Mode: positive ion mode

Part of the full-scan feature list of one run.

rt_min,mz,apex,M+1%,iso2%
17.25,684.227,3.4e1,-,-
17.26,624.630,1.2e2,-,-
17.26,630.596,1.1e2,-,-
17.26,395.341,8.4e1,-,-
17.26,514.437,6.1e1,-,-
17.26,486.396,5.7e1,-,-
17.26,704.722,5.6e1,-,-
17.26,702.697,5.2e1,-,-
17.26,788.624,4.8e1,-,-
17.26,322.304,4.7e1,-,-
17.26,427.392,4.5e1,-,-
17.26,625.651,4.4e1,-,-
17.26,195.126,4.1e1,-,-
17.26,584.628,3.9e1,-,-
17.26,373.247,3.6e1,-,-
17.26,315.185,3.2e1,-,-
17.27,459.355,1.1e2,-,-
17.27,650.660,9.7e1,-,-
17.27,453.407,9.6e1,-,-
17.27,518.462,9.4e1,-,-
17.27,380.333,9.3e1,-,-
17.27,475.405,9.1e1,-,-
17.27,616.592,9.0e1,-,-
17.27,516.440,8.1e1,-,-
17.27,471.369,7.8e1,-,-
17.27,498.509,5.6e1,-,-
17.27,761.602,3.6e1,-,-
17.28,494.458,1.1e2,-,-
17.28,439.397,9.6e1,-,-
17.28,492.449,9.1e1,-,-
17.28,488.403,8.8e1,-,-
17.28,597.517,8.2e1,-,-
17.28,313.241,7.8e1,-,-
17.28,553.554,5.7e1,-,-
17.28,745.599,5.2e1,-,-
17.28,677.508,4.7e1,-,-
17.28,458.360,4.5e1,-,-
17.28,251.187,3.7e1,-,-
17.29,465.412,1.0e2,-,-
17.29,589.536,1.0e2,-,-
17.29,499.412,9.8e1,-,-
17.29,420.343,7.7e1,-,-
17.29,633.608,7.3e1,-,-
17.29,682.598,6.9e1,-,-
17.29,716.710,4.9e1,-,-
17.29,358.271,4.8e1,-,-
17.29,369.321,4.4e1,-,-
17.29,555.573,3.7e1,-,-
17.29,514.543,3.4e1,-,-
17.29,832.658,3.2e1,-,-
17.29,430.323,3.1e1,-,-
17.29,636.648,1.1e2,-,-
17.29,670.602,1.1e2,-,-
17.29,532.482,1.1e2,-,-
17.29,659.544,1.0e2,-,-
17.29,461.295,3.2e1,-,-
17.30,612.537,1.1e2,-,-
17.30,626.563,9.8e1,-,-
17.30,714.611,7.0e1,-,-
17.30,474.397,6.2e1,-,-
17.30,717.568,5.3e1,-,-
17.30,336.299,4.9e1,-,-
17.30,621.425,3.8e1,-,-
17.30,556.590,3.7e1,-,-
17.31,540.455,9.5e1,-,-
17.31,640.561,8.6e1,-,-
17.31,490.433,8.5e1,-,-
17.31,758.242,8.1e1,-,-
17.31,609.614,7.7e1,-,-
17.31,581.579,7.5e1,-,-
17.31,511.501,7.0e1,-,-
17.31,385.299,6.3e1,-,-
17.31,229.144,4.2e1,-,-
17.31,679.470,4.1e1,-,-
17.31,427.399,3.3e1,-,-
17.32,429.323,1.0e2,-,-
17.32,466.421,8.4e1,-,-
17.32,499.404,8.4e1,-,-
17.32,671.581,8.0e1,-,-
17.32,655.554,7.1e1,-,-
17.32,728.597,6.0e1,-,-
17.32,406.339,5.2e1,-,-
17.32,679.688,3.7e1,-,-
17.33,503.432,1.0e2,-,-
17.33,680.496,1.0e2,-,-
17.33,660.647,8.6e1,-,-
17.33,446.338,7.2e1,-,-
17.33,697.571,6.7e1,-,-
17.33,412.375,5.1e1,-,-
17.33,539.444,5.1e1,-,-
17.33,427.305,3.4e1,-,-
17.34,518.462,9.0e1,-,-
17.34,752.560,8.9e1,-,-
17.34,624.650,8.9e1,-,-
17.34,748.559,6.2e1,-,-
17.34,711.613,6.1e1,-,-
17.34,716.554,5.4e1,-,-
17.34,511.392,5.1e1,-,-
17.34,666.591,4.4e1,-,-
17.34,685.452,1.1e2,44,-
17.34,533.487,9.7e1,-,-
17.34,530.453,9.0e1,-,-
17.34,623.636,6.5e1,-,-
17.34,675.526,4.1e1,-,-
17.34,666.703,4.0e1,-,-
17.35,747.567,9.6e1,-,-
17.35,504.442,9.4e1,-,-
17.35,493.449,9.2e1,-,-
17.35,627.543,8.2e1,-,-
17.35,489.347,7.9e1,-,-
17.35,652.686,5.9e1,-,-
17.35,788.624,5.4e1,-,-
17.35,760.597,5.3e1,-,-
17.35,547.390,4.4e1,-,-
17.35,195.123,3.9e1,-,-
17.36,439.396,9.2e1,-,-
17.36,672.538,7.3e1,-,-
17.36,497.479,6.7e1,-,-
17.36,624.539,6.5e1,-,-
17.36,431.335,5.5e1,-,-
17.36,368.313,5.1e1,-,-
17.37,646.630,1.1e2,-,-
17.37,644.610,9.6e1,-,-
17.37,466.431,9.0e1,-,-
17.37,597.503,8.0e1,-,-
17.37,953.710,7.0e1,-,-
17.37,683.586,6.6e1,-,-
17.37,611.205,5.0e1,-,-
17.37,997.721,3.5e1,-,-
17.38,612.539,1.0e2,-,-
17.38,423.361,8.3e1,-,-
17.38,453.409,7.5e1,-,-
17.38,665.680,4.7e1,-,-
17.38,352.310,4.1e1,-,-
17.38,430.332,3.4e1,-,-
17.38,774.603,3.3e1,-,-
17.38,327.252,3.3e1,-,-
17.39,560.519,1.2e2,-,-
17.39,579.567,7.7e1,-,-
17.39,568.483,7.3e1,-,-
17.39,435.370,5.9e1,-,-
17.39,663.674,4.2e1,-,-
17.39,229.144,4.1e1,-,-
17.39,920.734,3.3e1,-,-
17.40,527.439,1.2e2,-,-
17.40,379.314,9.1e1,-,-
17.40,467.432,9.0e1,-,-
17.40,612.182,7.6e1,-,-
17.40,502.425,7.4e1,-,-
17.40,948.753,6.9e1,-,-
17.40,953.698,5.9e1,68,-
17.40,581.478,5.7e1,-,-
17.40,536.172,5.1e1,-,-
17.40,790.619,4.9e1,-,-
17.40,251.190,3.5e1,-,-
17.40,442.436,3.3e1,-,-
17.40,441.367,1.1e2,-,-
17.40,547.497,1.0e2,-,-
17.40,504.445,9.2e1,-,-
17.40,559.497,9.1e1,-,-
17.40,909.669,8.0e1,61,-
17.40,478.430,7.9e1,-,-
17.40,918.730,5.2e1,-,-
17.40,457.359,4.9e1,-,-
17.40,349.298,4.3e1,-,-
17.41,612.532,1.2e2,-,-
17.41,904.717,1.1e2,-,-
17.41,583.502,9.1e1,-,-
17.41,599.523,8.5e1,-,-
17.41,476.420,8.0e1,-,-
17.41,705.550,7.0e1,-,-
17.41,704.550,6.8e1,-,-
17.41,774.252,6.1e1,-,-
17.41,948.739,5.8e1,-,-
17.41,637.660,5.1e1,-,-
17.41,472.379,5.1e1,-,-
17.41,195.126,4.2e1,-,-
17.41,432.348,3.8e1,-,-
17.42,703.560,1.0e2,-,-
17.42,904.708,9.5e1,63,-
17.42,380.331,8.1e1,-,-
17.42,417.316,6.5e1,-,-
17.42,433.350,6.3e1,-,-
17.42,403.305,4.7e1,-,-
17.42,229.140,3.3e1,-,-
17.43,477.419,1.1e2,-,-
17.43,584.503,1.0e2,-,-
17.43,565.552,9.0e1,-,-
17.43,676.672,8.1e1,-,-
17.43,405.323,7.7e1,-,-
17.43,690.698,6.6e1,-,-
17.43,661.638,6.3e1,-,-
17.43,381.328,6.0e1,-,-
17.43,741.609,5.8e1,-,-
17.43,866.657,5.6e1,-,-
17.43,385.300,5.4e1,-,-
17.43,748.591,5.3e1,-,-
17.43,354.291,5.1e1,-,-
17.43,555.571,3.9e1,-,-
17.44,473.376,1.1e2,-,-
17.44,509.478,1.1e2,-,-
17.44,626.575,1.1e2,-,-
17.44,480.445,1.0e2,-,-
17.44,481.443,1.0e2,-,-
17.44,688.548,9.4e1,-,-
17.44,693.513,9.2e1,-,-
17.44,577.544,9.0e1,-,-
17.44,515.436,8.4e1,-,-
17.44,540.551,8.3e1,-,-
17.44,717.576,5.9e1,-,-
17.44,581.592,5.9e1,-,-
17.44,291.253,5.2e1,-,-
17.44,718.572,4.7e1,-,-
17.44,704.708,4.1e1,-,-
17.44,523.402,3.1e1,-,-
17.45,493.448,1.1e2,-,-
17.45,660.643,9.2e1,-,-
17.45,435.380,6.2e1,-,-
17.45,755.636,4.7e1,-,-
17.45,392.305,4.5e1,-,-
17.45,251.185,3.5e1,-,-
17.45,712.624,1.0e2,-,-
17.45,640.572,1.0e2,-,-
17.45,623.545,9.2e1,-,-
17.45,464.416,8.9e1,-,-
17.45,495.459,8.8e1,-,-
17.45,610.536,8.6e1,-,-
17.45,397.343,7.3e1,-,-
17.45,625.537,7.3e1,-,-
17.45,444.356,4.8e1,-,-
17.45,597.616,4.8e1,-,-
17.45,511.402,4.5e1,-,-
17.45,528.553,3.7e1,-,-
17.46,507.464,1.2e2,-,-
17.46,494.463,1.1e2,-,-
17.46,659.542,1.1e2,-,-
17.46,546.496,1.1e2,-,-
17.46,821.611,1.0e2,70,-
17.46,407.340,8.9e1,-,-
17.46,511.495,8.8e1,-,-
17.46,772.251,8.1e1,-,-
17.46,437.387,7.3e1,-,-
17.46,773.259,6.6e1,-,-
17.46,668.603,6.1e1,-,-
17.46,471.369,5.4e1,-,-
17.46,756.637,4.8e1,-,-
17.46,765.548,4.6e1,-,-
17.46,349.295,4.3e1,-,-
17.47,662.656,1.0e2,-,-
17.47,568.590,9.1e1,-,-
17.47,525.514,7.6e1,-,-
17.47,394.348,7.1e1,-,-
17.47,102.093,6.7e1,-,-
17.47,359.244,4.6e1,-,-
17.47,716.710,3.7e1,-,-
17.47,775.606,3.5e1,-,-
17.48,648.634,1.2e2,-,-
17.48,773.622,1.1e2,-,-
17.48,501.415,1.0e2,-,-
17.48,585.491,9.8e1,-,-
17.48,626.549,9.1e1,-,-
17.48,561.511,9.0e1,-,-
17.48,599.517,7.7e1,-,-
17.49,517.433,1.1e2,-,-
17.49,616.484,1.1e2,-,-
17.49,584.495,1.0e2,-,-
17.49,541.448,8.7e1,-,-
17.49,567.468,7.6e1,-,-
17.49,488.406,6.9e1,-,-
17.49,749.543,6.4e1,-,-
17.49,787.635,4.6e1,-,-
17.49,611.646,4.2e1,-,-
17.49,691.698,4.1e1,-,-
17.50,532.477,1.1e2,-,-
17.50,545.474,1.0e2,-,-
17.50,742.622,8.7e1,-,-
17.50,497.396,5.5e1,-,-
17.50,639.531,5.0e1,-,-
17.50,570.611,4.2e1,-,-
17.50,612.193,3.8e1,-,-
17.50,398.360,3.8e1,-,-
17.50,865.644,3.5e1,-,-
17.50,653.693,3.2e1,-,-
17.51,527.443,1.1e2,-,-
17.51,379.311,8.0e1,-,-
17.51,595.600,7.4e1,-,-
17.51,633.617,7.1e1,-,-
17.51,652.570,5.7e1,-,-
17.51,702.231,5.5e1,-,-
17.51,584.605,3.9e1,-,-
17.51,607.568,1.2e2,-,-
17.51,588.544,1.1e2,-,-
17.51,699.605,9.8e1,-,-
17.51,712.627,9.5e1,-,-
17.51,495.467,9.3e1,-,-
17.51,619.596,8.2e1,-,-
17.51,483.460,7.2e1,-,-
17.51,717.566,6.2e1,-,-
17.52,519.459,1.2e2,-,-
17.52,568.582,1.0e2,40,-
17.52,397.351,7.4e1,-,-
17.52,644.516,7.2e1,-,-
17.52,409.357,6.6e1,-,-
17.52,577.397,6.2e1,-,-
17.52,322.300,5.5e1,-,-
17.52,734.575,5.2e1,-,-
17.52,338.346,5.0e1,-,-
17.53,569.488,1.0e2,-,-
17.53,624.649,9.5e1,-,-
17.53,627.531,8.5e1,-,-
17.53,423.358,8.0e1,-,-
17.53,512.522,7.0e1,-,-
17.53,688.673,6.5e1,-,-
17.53,744.596,6.1e1,-,-
17.53,435.373,5.8e1,-,-
17.53,690.534,5.8e1,-,-
17.53,713.614,5.7e1,-,-
17.53,761.240,5.4e1,-,-
17.53,790.614,5.4e1,-,-
17.53,611.633,4.7e1,-,-
17.53,367.322,4.6e1,-,-
17.53,434.371,4.6e1,-,-
17.54,661.495,7.8e1,-,-
17.54,669.574,6.2e1,-,-
17.54,691.533,5.4e1,-,-
17.54,195.125,4.0e1,-,-
17.55,654.561,8.6e1,-,-
17.55,683.577,6.2e1,-,-
17.55,675.656,6.0e1,-,-
17.55,395.346,6.0e1,-,-
17.55,663.655,5.9e1,-,-
17.55,582.494,5.6e1,-,-
17.55,458.364,4.6e1,-,-
17.55,679.681,4.4e1,-,-
17.56,610.535,1.0e2,-,-
17.56,383.333,4.8e1,-,-
17.56,666.562,4.5e1,-,-
17.56,487.391,1.2e2,-,-
17.56,670.603,9.4e1,-,-
17.56,626.561,9.3e1,-,-
17.56,599.522,9.1e1,-,-
17.56,629.535,8.9e1,-,-
17.56,439.390,8.0e1,-,-
17.56,437.379,7.5e1,-,-
17.56,422.371,5.6e1,-,-
17.56,583.604,4.5e1,-,-
17.56,514.535,3.1e1,-,-
17.57,598.529,1.1e2,-,-
17.57,650.665,1.0e2,-,-
17.57,530.455,9.6e1,-,-
17.57,518.458,9.3e1,-,-
17.57,525.522,6.1e1,-,-
17.57,638.549,5.6e1,-,-
17.57,694.516,4.5e1,-,-
17.57,336.295,4.1e1,-,-
17.57,112.089,3.0e1,-,-
17.58,621.597,9.9e1,-,-
17.58,455.372,8.1e1,-,-
17.58,664.680,8.0e1,-,-
17.58,511.503,7.2e1,-,-
17.58,747.576,6.2e1,-,-
17.58,660.506,5.2e1,-,-
17.58,291.259,3.9e1,-,-
17.58,456.442,3.5e1,-,-
17.59,547.490,1.1e2,-,-
17.59,587.493,1.0e2,-,-
17.59,478.439,9.7e1,-,-
17.59,393.321,7.7e1,-,-
17.59,476.419,7.3e1,-,-
17.59,704.562,7.1e1,-,-
17.59,692.708,6.4e1,-,-
17.59,788.614,5.1e1,-,-
17.59,523.864,4.8e1,-,-
17.59,381.334,4.8e1,-,-
17.59,182.193,4.2e1,-,-
17.59,793.592,4.1e1,-,-
17.59,704.714,4.1e1,-,-
17.59,359.249,3.7e1,-,-
17.60,616.580,1.1e2,-,-
17.60,558.479,1.1e2,-,-
17.60,563.523,1.1e2,-,-
17.60,630.593,1.0e2,-,-
17.60,464.422,9.9e1,-,-
17.60,631.538,8.9e1,-,-
17.60,626.570,8.0e1,-,-
17.60,433.353,7.1e1,-,-
17.60,470.393,5.2e1,-,-
17.60,1000.314,4.6e1,-,-
17.60,430.337,4.2e1,-,-
17.60,998.309,4.2e1,-,-
17.60,373.233,3.6e1,-,-
17.61,582.589,1.1e2,-,-
17.61,217.108,1.1e2,-,-
17.61,644.610,1.0e2,-,-
17.61,619.467,9.2e1,-,-
17.61,425.378,8.8e1,-,-
17.61,232.017,6.4e1,-,-
17.61,145.991,5.8e1,-,-
17.61,695.580,4.9e1,-,-
17.61,190.991,4.4e1,-,-
